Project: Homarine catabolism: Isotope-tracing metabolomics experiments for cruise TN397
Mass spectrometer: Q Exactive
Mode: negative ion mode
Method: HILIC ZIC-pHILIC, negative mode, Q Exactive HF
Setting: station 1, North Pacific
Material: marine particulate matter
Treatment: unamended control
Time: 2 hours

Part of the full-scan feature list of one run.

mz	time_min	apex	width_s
117.0196	16.91	9.3e4	32
119.0353	16.91	5.9e4	14
124.0588	16.91	5.3e4	26
68.0242	16.91	4.7e4	13
102.9876	16.91	4.6e4	38
133.9842	16.94	1.5e5	63
174.0779	16.94	8.4e4	16
149.0541	16.94	5.1e4	19
137.0710	16.94	5.0e4	17
117.9276	16.95	1.4e5	53
85.0395	16.95	7.2e4	14
114.9330	16.95	5.7e4	19
99.9246	16.95	5.0e4	22
105.0447	17.00	5.8e5	67
95.0239	17.00	5.4e5	57
84.0272	17.00	8.3e4	5
94.0398	17.00	6.7e4	33
164.0651	17.00	6.1e4	15
119.0479	17.00	5.3e4	17
100.0393	17.01	1.2e5	72
66.0085	17.09	6.2e5	14
134.0350	17.09	5.9e5	44
93.0083	17.09	4.7e5	58
196.0624	17.09	8.0e4	9
110.0236	17.09	7.9e4	38
204.0886	17.09	7.6e4	10
137.0540	17.09	7.3e4	14
141.0660	17.09	7.1e4	19
143.0354	17.09	7.1e4	21
93.0447	17.09	6.7e4	33
176.0459	17.09	6.5e4	58
158.0716	17.09	5.5e4	38
180.0772	17.09	5.2e4	9
199.0734	17.09	5.2e4	25
112.0505	17.09	4.9e4	9
76.9868	17.11	6.2e5	8
80.0242	17.11	6.7e4	19
225.0890	17.11	6.3e4	57
118.0036	17.11	5.2e4	11
124.0140	17.11	4.9e4	8
61.0270	17.12	8.2e4	10
169.0512	17.12	5.9e4	15
61.9981	17.14	1.2e5	22
150.9586	17.14	5.5e4	31
120.0556	17.15	5.4e5	10
149.0348	17.17	5.5e4	19
172.0066	17.17	4.8e4	14
209.0087	17.18	2.9e5	10
165.0186	17.18	1.1e5	10
82.0286	17.20	5.6e5	6
81.0446	17.20	5.5e5	23
214.0799	17.20	7.7e4	6
157.0113	17.20	6.6e4	82
61.0053	17.20	6.5e4	16
228.0697	17.21	4.8e4	35
117.0197	17.23	7.9e4	9
213.0886	17.23	5.1e4	19
83.9930	17.24	5.9e4	33
205.1594	17.24	4.7e4	32
132.9833	17.29	5.2e5	23
61.0174	17.29	3.9e5	5
214.0812	17.29	8.8e4	7
61.0014	17.32	2.4e5	17
94.9919	17.32	5.8e4	15
117.9276	17.35	1.9e5	11
99.9246	17.35	5.4e4	17
134.8937	17.37	1.6e5	14
194.9054	17.37	1.4e5	15
114.9330	17.37	7.6e4	12
136.8908	17.37	5.9e4	8
118.9258	17.37	5.4e4	10
162.0301	17.43	4.9e4	31
61.0267	17.45	1.0e5	18
61.0363	17.45	8.0e4	17
208.9496	17.45	4.9e4	27
97.9720	17.48	5.3e4	9
172.0509	17.48	4.7e4	43
117.0195	17.52	9.9e4	9
61.0175	17.54	3.8e5	14
112.0505	17.54	5.0e4	20
125.0710	17.57	5.1e4	93
95.0239	17.58	5.1e5	29
124.0506	17.58	4.1e5	73
112.9362	17.58	4.0e5	10
117.0196	17.58	1.1e5	6
93.0334	17.62	2.3e5	14
93.0002	17.63	5.3e4	24
61.0271	17.65	1.1e5	25
61.0430	17.65	6.4e4	42
159.0304	17.71	8.9e4	28
176.0824	17.71	7.6e4	11
169.0512	17.71	7.3e4	18
84.0443	17.71	6.3e4	76
211.0735	17.71	6.1e4	18
207.0883	17.71	5.2e4	10
113.0346	17.72	2.1e5	22
108.0386	17.72	1.4e5	23
137.0459	17.72	1.0e5	25
66.0165	17.72	6.4e4	12
119.0352	17.72	6.4e4	45
99.0076	17.72	5.8e4	83
187.0733	17.72	5.1e4	11
222.9296	17.72	4.9e4	18
182.0564	17.72	4.8e4	10
113.0233	17.72	4.7e4	12
121.0509	17.74	5.3e5	69
124.0506	17.74	5.2e5	50
110.0349	17.74	5.0e5	44
93.0083	17.74	4.6e5	7
108.0192	17.74	4.2e5	22
175.0619	17.74	3.3e5	32
69.0082	17.74	3.2e5	25
149.0460	17.74	2.5e5	30
84.0192	17.74	2.1e5	7
144.0558	17.74	2.0e5	44
96.0080	17.74	1.6e5	65
202.0731	17.74	1.4e5	9
158.0464	17.74	1.4e5	21
94.0035	17.74	1.2e5	16
160.0621	17.74	1.1e5	7
225.0892	17.74	8.6e4	14
146.0544	17.74	8.3e4	27
135.0190	17.74	7.4e4	12
115.0502	17.74	7.1e4	42
213.0886	17.74	6.6e4	19
114.0550	17.74	5.1e4	24
137.0711	17.74	4.9e4	39
243.0999	17.74	4.9e4	28
118.0400	17.75	5.2e5	31
89.0133	17.75	2.4e5	72
162.0301	17.75	7.3e4	7
157.0113	17.75	6.5e4	20
229.0844	17.75	6.4e4	11
148.9610	17.77	3.1e5	169
61.0359	17.77	1.3e5	38
61.0013	17.80	3.1e5	9
86.0236	17.83	5.7e5	113
98.0236	17.83	3.6e5	85
133.0398	17.83	2.4e5	13
144.0558	17.83	2.2e5	51
117.0197	17.83	1.8e5	13
150.0300	17.83	1.7e5	20
84.0272	17.83	1.3e5	25
135.0302	17.83	1.3e5	52
61.0272	17.83	1.2e5	16
174.0778	17.83	1.1e5	22
148.0620	17.83	9.7e4	16
200.0574	17.83	9.6e4	12
94.0399	17.83	9.5e4	31
68.0242	17.83	7.9e4	34
108.0444	17.83	7.7e4	23
149.0541	17.83	7.3e4	19
96.0444	17.83	7.1e4	48
176.0572	17.83	7.0e4	34
192.0774	17.83	6.3e4	14
123.0302	17.83	6.1e4	19
109.0033	17.83	6.1e4	6
155.0354	17.83	6.1e4	93
85.0031	17.83	6.1e4	44
177.0412	17.83	6.0e4	33
118.0036	17.83	5.9e4	31
96.0317	17.83	5.9e4	14
131.0434	17.83	5.7e4	19
165.0408	17.83	5.7e4	47
187.0733	17.83	4.9e4	8
141.0660	17.83	4.9e4	53
199.0735	17.83	4.9e4	14
61.0430	17.85	5.6e4	32
226.9104	17.85	4.7e4	21
147.0555	17.86	5.7e4	40
93.0196	17.88	6.2e4	38
99.0189	17.91	3.6e5	138
98.0348	17.91	1.4e5	22
61.0368	17.91	8.4e4	35
255.1000	17.91	5.4e4	17
112.0029	17.91	5.2e4	10
108.0322	17.91	5.1e4	6
111.0189	17.92	2.7e5	71
137.0347	17.92	2.1e5	10
228.0889	17.92	8.3e4	17
93.0447	17.92	7.5e4	46
124.0585	17.92	6.4e4	21
121.0590	17.92	5.3e4	18
61.0049	17.94	7.6e4	6
102.9876	17.94	5.2e4	32
127.0139	17.94	5.0e4	21
123.0666	17.94	4.9e4	10
135.0384	17.94	4.8e4	23
185.0462	17.95	5.7e4	20
99.0440	17.95	4.7e4	7
92.0130	17.99	4.7e4	6
92.0494	18.05	1.9e5	100
132.0387	18.05	5.0e4	16
153.0662	18.06	4.8e4	6
66.0166	18.08	5.2e4	5
172.0509	18.09	5.8e4	15
205.1594	18.09	5.7e4	11
213.0883	18.09	5.0e4	21
96.9590	18.11	6.2e5	10
122.0349	18.11	5.8e5	6
81.0446	18.11	5.7e5	18
80.0242	18.11	5.9e4	5
180.0772	18.12	6.0e4	7
176.0459	18.12	5.2e4	11
131.0434	18.12	5.1e4	10
85.0031	18.16	5.9e4	9
101.0345	18.17	1.2e5	5
149.9618	18.20	5.1e4	18
222.9295	18.20	5.0e4	15
61.0040	18.22	7.7e4	26
149.0541	18.22	6.5e4	15
61.0269	18.25	7.7e4	12
68.0242	18.25	5.1e4	6
214.0815	18.28	7.7e4	6
155.0355	18.28	5.4e4	7
177.0411	18.31	6.2e4	56
165.0407	18.31	5.4e4	31
227.0574	18.34	4.6e4	15
95.0239	18.36	4.8e5	22
61.0009	18.36	4.7e5	5
80.0242	18.36	6.5e4	31
132.9833	18.37	5.6e5	93
61.0174	18.37	3.5e5	10
112.0505	18.37	4.7e4	20
61.0269	18.39	7.7e4	12
156.9423	18.39	6.5e4	124
81.0446	18.40	6.0e5	12
105.0447	18.40	5.9e5	32
146.0351	18.40	1.9e5	25
117.0197	18.40	1.1e5	22
142.0401	18.40	9.1e4	33
172.0509	18.40	5.5e4	21
112.0030	18.42	4.7e4	7
68.0242	18.45	6.9e4	14
162.0301	18.45	5.9e4	25
180.0772	18.45	5.7e4	17
199.0619	18.45	5.5e4	10
96.0444	18.48	6.5e4	28
61.0430	18.48	5.0e4	6
95.0239	18.49	5.0e5	27
96.0080	18.49	1.6e5	55
61.0361	18.49	1.0e5	21
168.0408	18.49	6.9e4	15
149.0347	18.49	5.9e4	51
232.0839	18.49	4.8e4	7
93.0187	18.49	4.6e4	14
61.9981	18.51	9.8e4	41
132.0386	18.51	4.8e4	19
158.0544	18.51	4.7e4	10
136.0143	18.51	4.6e4	17
176.0822	18.53	5.6e4	11
230.1047	18.53	5.3e4	31
226.9115	18.53	5.1e4	16
61.0272	18.54	1.0e5	8
147.0555	18.54	4.8e4	38
199.0734	18.54	4.6e4	23
125.0710	18.54	4.6e4	11
228.0697	18.57	5.1e4	55
222.9296	18.57	4.8e4	16
194.9055	18.60	5.9e4	59
124.0587	18.60	5.2e4	51
108.0444	18.60	5.0e4	38
153.0297	18.63	6.1e4	34
81.0446	18.69	6.0e5	17
89.0133	18.69	2.4e5	50
136.9390	18.69	4.7e4	6
135.9441	18.71	1.8e5	222
61.0368	18.71	6.9e4	16
115.0026	18.71	4.9e4	6
88.0392	18.71	4.7e4	12
61.0270	18.74	1.0e5	43
158.9245	18.76	4.3e5	12
138.9312	18.82	1.7e5	13
78.9579	18.82	1.2e5	12
185.0462	18.83	5.7e4	26
120.0557	18.85	6.3e5	37
110.0349	18.85	5.1e5	24
121.0509	18.85	4.8e5	19
117.0195	18.85	8.7e4	4
228.0697	18.85	6.1e4	20
96.0444	18.85	5.4e4	14
241.0845	18.85	5.4e4	18
167.0568	18.86	5.0e4	47
81.0446	18.88	6.0e5	10
86.0236	18.88	5.2e5	23
169.0513	18.88	5.7e4	18
232.0839	18.88	5.5e4	13
93.0192	18.88	4.7e4	6
61.0174	18.89	3.0e5	6
156.9423	18.89	5.4e4	26
207.0883	18.89	4.7e4	10
91.0389	18.94	6.5e4	34
126.0186	18.94	5.1e4	7
95.0239	18.96	5.4e5	6
230.1046	18.96	5.4e4	8
155.0454	18.97	5.4e4	22
171.1384	19.00	4.7e4	17
80.0242	19.02	4.9e4	9
111.0188	19.03	2.1e5	6
214.0801	19.05	8.8e4	80
283.2644	19.05	6.3e4	36
61.0430	19.05	5.3e4	16
95.0239	19.08	5.7e5	7
141.0659	19.08	4.8e4	10
61.0014	19.10	2.4e5	3
150.9586	19.11	6.2e4	46
205.1594	19.13	4.9e4	9
168.0771	19.14	4.9e4	10
132.9833	19.17	5.5e5	19
187.0732	19.19	5.2e4	8
143.0705	19.20	4.8e4	19
144.0195	19.22	5.4e4	16
81.0446	19.23	6.3e5	16
117.0197	19.23	9.5e4	25
207.0884	19.25	5.4e4	16
222.9297	19.25	5.0e4	8
93.0194	19.27	5.8e4	33
93.0334	19.28	2.7e5	149
95.0239	19.30	5.3e5	12
76.9902	19.30	4.3e5	283
109.9409	19.30	6.5e4	40
157.0113	19.30	6.3e4	51
208.9496	19.30	5.3e4	30
68.0242	19.33	7.6e4	31
168.0771	19.33	4.6e4	9
164.0652	19.34	5.5e4	41
214.0813	19.36	7.1e4	8
178.0727	19.37	5.1e4	4
207.0883	19.39	5.1e4	14
108.0322	19.39	5.0e4	17
170.0465	19.39	4.9e4	21
137.9396	19.40	1.4e5	46
135.0302	19.40	1.3e5	33
117.0195	19.40	1.2e5	12
92.0130	19.40	6.2e4	57
238.8915	19.40	5.4e4	5
132.9833	19.42	5.1e5	7
160.0702	19.42	6.0e4	28
169.0512	19.45	7.3e4	46
144.0558	19.47	2.9e5	90
190.0729	19.47	1.8e5	48
61.0045	19.47	9.1e4	28
99.0552	19.47	7.5e4	38
229.0842	19.47	5.6e4	58
97.0396	19.48	5.3e5	167
93.0083	19.48	5.0e5	57
124.0506	19.48	4.6e5	46
112.0393	19.48	1.7e5	10
61.0271	19.48	1.3e5	13
61.0085	19.48	8.3e4	13
139.0140	19.48	8.0e4	7
168.0407	19.48	7.9e4	16
192.0773	19.48	5.3e4	9
226.9104	19.48	4.9e4	27
156.9423	19.48	4.9e4	25
158.0544	19.48	4.7e4	29
61.0174	19.50	4.2e5	5
61.0359	19.50	1.3e5	39
99.0076	19.51	5.2e4	42
238.8917	19.56	4.9e4	7
61.0268	19.58	9.8e4	14
153.0410	19.58	4.6e4	7
135.9441	19.59	2.9e5	130
215.0095	19.59	4.9e4	6
61.0012	19.61	3.8e5	7
125.0710	19.61	7.2e4	98
119.0240	19.62	2.7e5	47
117.0196	19.62	1.5e5	11
155.0355	19.62	8.1e4	27
199.0734	19.62	6.7e4	16
114.0550	19.62	6.0e4	93
230.1046	19.62	5.6e4	26
61.0430	19.62	5.5e4	10
241.0846	19.62	5.1e4	5
88.0393	19.62	4.7e4	17
112.0505	19.64	7.2e4	34
124.0143	19.64	5.6e4	15
153.0662	19.65	5.1e4	4
108.0192	19.67	6.1e5	126
107.0433	19.67	5.9e5	87
61.0006	19.67	5.7e5	64
118.0400	19.67	5.5e5	16
98.0236	19.67	5.1e5	108
99.0189	19.67	4.7e5	56
108.0556	19.67	2.0e5	88
98.0348	19.67	1.9e5	55
94.0399	19.67	1.1e5	36
204.0886	19.67	9.4e4	53
141.0296	19.67	8.9e4	37
112.0029	19.67	7.5e4	19
146.0463	19.67	7.1e4	24
89.9797	19.67	6.8e4	43
68.0242	19.67	6.6e4	28
126.0186	19.67	6.5e4	41
192.0773	19.67	5.1e4	17
227.0574	19.67	5.0e4	10
93.0002	19.67	5.0e4	39
228.0696	19.70	5.4e4	17
205.1594	19.70	4.7e4	15
92.0494	19.72	1.6e5	118
